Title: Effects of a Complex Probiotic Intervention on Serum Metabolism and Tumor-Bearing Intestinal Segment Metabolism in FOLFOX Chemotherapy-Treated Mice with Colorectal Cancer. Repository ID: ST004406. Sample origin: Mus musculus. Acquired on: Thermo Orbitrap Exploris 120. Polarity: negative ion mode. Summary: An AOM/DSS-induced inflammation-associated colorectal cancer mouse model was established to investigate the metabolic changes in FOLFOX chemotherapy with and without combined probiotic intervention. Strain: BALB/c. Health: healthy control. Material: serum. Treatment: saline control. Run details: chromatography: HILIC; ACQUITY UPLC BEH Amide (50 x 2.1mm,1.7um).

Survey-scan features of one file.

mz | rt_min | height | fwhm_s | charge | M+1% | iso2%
413.289 | 2.15 | 6.8e4 | 8 | - | - | -
297.279 | 2.15 | 4.0e4 | 14 | - | - | -
307.263 | 2.15 | 3.7e4 | 39 | - | - | -
597.312 | 2.15 | 3.5e4 | 4 | - | - | -
86.024 | 2.15 | 3.4e4 | 6 | - | - | -
271.154 | 2.15 | 2.9e4 | 4 | - | - | -
141.016 | 2.17 | 1.3e6 | 6 | 1 | 6 | -
155.009 | 2.17 | 8.8e5 | 3 | - | - | -
111.020 | 2.17 | 5.1e5 | 3 | - | - | -
296.072 | 2.17 | 3.9e5 | 4 | - | - | -
216.980 | 2.17 | 3.6e5 | 3 | - | - | -
445.076 | 2.17 | 3.6e5 | 4 | 1 | 23 | -
239.986 | 2.17 | 3.6e5 | 3 | - | - | -
112.051 | 2.17 | 1.2e5 | 19 | - | - | -
635.282 | 2.17 | 7.0e4 | 9 | 1 | 55 | -
157.123 | 2.17 | 6.7e4 | 7 | - | - | -
233.077 | 2.17 | 5.9e4 | 4 | - | - | -
88.004 | 2.17 | 5.4e4 | 4 | - | - | -
153.992 | 2.17 | 4.5e4 | 12 | - | - | -
132.900 | 2.17 | 4.1e4 | 13 | - | - | -
110.024 | 2.17 | 4.1e4 | 12 | - | - | -
137.891 | 2.17 | 3.8e4 | 10 | - | - | -
126.056 | 2.17 | 2.9e4 | 10 | - | - | -
390.293 | 2.17 | 2.7e4 | 16 | - | - | -
200.060 | 2.18 | 1.9e6 | 3 | 1 | 9 | 35
283.190 | 2.18 | 9.3e5 | 6 | 1 | 17 | -
215.072 | 2.18 | 6.0e5 | 2 | - | - | -
215.053 | 2.18 | 4.4e5 | 3 | - | - | -
600.350 | 2.18 | 3.2e5 | 4 | - | - | -
185.042 | 2.18 | 2.9e5 | 3 | - | - | -
147.066 | 2.18 | 2.4e5 | 3 | - | - | -
231.027 | 2.18 | 2.3e5 | 2 | - | - | -
105.044 | 2.18 | 2.0e5 | 2 | - | - | -
508.072 | 2.18 | 1.2e5 | 3 | - | - | -
311.185 | 2.18 | 1.1e5 | 6 | - | - | -
241.118 | 2.18 | 8.7e4 | 4 | - | - | -
246.980 | 2.18 | 7.5e4 | 29 | - | - | -
97.040 | 2.18 | 6.5e4 | 6 | - | - | -
158.988 | 2.18 | 5.8e4 | 4 | - | - | -
83.025 | 2.18 | 4.8e4 | 5 | - | - | -
158.939 | 2.18 | 3.9e4 | 3 | - | - | -
225.185 | 2.18 | 3.8e4 | 20 | - | - | -
224.004 | 2.18 | 3.3e4 | 13 | - | - | -
120.020 | 2.18 | 3.1e4 | 15 | - | - | -
227.043 | 2.18 | 2.8e4 | 6 | - | - | -
160.040 | 2.18 | 2.5e4 | 6 | - | - | -
570.340 | 2.19 | 1.7e6 | 4 | 1 | 30 | 7
189.040 | 2.19 | 7.7e5 | 3 | - | - | -
287.057 | 2.19 | 2.0e5 | 3 | - | - | -
573.314 | 2.19 | 1.8e5 | 4 | - | - | -
596.355 | 2.19 | 1.8e5 | 4 | - | - | -
243.898 | 2.19 | 1.6e5 | 17 | - | - | -
546.295 | 2.19 | 1.2e5 | 4 | - | - | -
245.083 | 2.19 | 1.2e5 | 4 | - | - | -
231.067 | 2.19 | 9.5e4 | 4 | - | - | -
133.050 | 2.19 | 6.2e4 | 7 | - | - | -
177.040 | 2.19 | 5.5e4 | 11 | - | - | -
148.970 | 2.19 | 5.0e4 | 26 | - | - | -
684.101 | 2.19 | 4.9e4 | 6 | - | - | -
250.144 | 2.19 | 4.3e4 | 15 | - | - | -
182.988 | 2.19 | 4.2e4 | 39 | - | - | -
160.061 | 2.19 | 3.8e4 | 4 | - | - | -
218.876 | 2.19 | 3.5e4 | 12 | - | - | -
286.034 | 2.19 | 3.1e4 | 5 | - | - | -
255.159 | 2.20 | 1.2e6 | 4 | 1 | 16 | -
496.303 | 2.20 | 1.1e6 | 3 | 1 | 25 | -
257.175 | 2.20 | 3.8e5 | 4 | 1 | 14 | -
245.894 | 2.20 | 8.5e4 | 14 | - | - | -
634.334 | 2.20 | 7.8e4 | 3 | - | - | -
187.097 | 2.20 | 2.9e4 | 4 | - | - | -
246.991 | 2.21 | 6.9e5 | 3 | - | - | -
556.324 | 2.21 | 2.3e5 | 3 | - | - | -
415.196 | 2.21 | 1.6e5 | 3 | - | - | -
277.110 | 2.21 | 1.5e5 | 4 | - | - | -
302.054 | 2.21 | 1.4e5 | 4 | - | - | -
173.026 | 2.21 | 7.3e4 | 13 | - | - | -
202.987 | 2.23 | 1.8e5 | 6 | - | - | -
127.001 | 2.23 | 1.7e5 | 7 | - | - | -
243.967 | 2.23 | 8.7e4 | 10 | - | - | -
283.256 | 2.23 | 7.0e4 | 6 | - | - | -
157.011 | 2.23 | 6.8e4 | 4 | - | - | -
604.287 | 2.23 | 6.5e4 | 11 | - | - | -
142.975 | 2.23 | 4.8e4 | 6 | - | - | -
248.132 | 2.23 | 4.7e4 | 4 | - | - | -
100.022 | 2.23 | 3.2e4 | 3 | - | - | -
669.084 | 2.23 | 2.5e4 | 4 | - | - | -
263.113 | 2.24 | 1.5e6 | 3 | 1 | 12 | -
215.072 | 2.24 | 7.5e5 | 2 | - | - | -
73.029 | 2.24 | 5.6e5 | 4 | - | - | -
115.020 | 2.24 | 3.3e5 | 4 | - | - | -
214.076 | 2.24 | 1.6e5 | 6 | - | - | -
540.329 | 2.24 | 1.4e5 | 4 | 1 | 30 | -
117.055 | 2.24 | 1.1e5 | 6 | - | - | -
165.076 | 2.24 | 1.0e5 | 4 | - | - | -
284.124 | 2.24 | 9.0e4 | 3 | - | - | -
162.982 | 2.24 | 8.5e4 | 48 | - | - | -
564.328 | 2.24 | 8.2e4 | 4 | - | - | -
188.971 | 2.24 | 6.5e4 | 4 | - | - | -
802.557 | 2.24 | 5.9e4 | 4 | - | - | -
232.997 | 2.24 | 5.7e4 | 5 | - | - | -
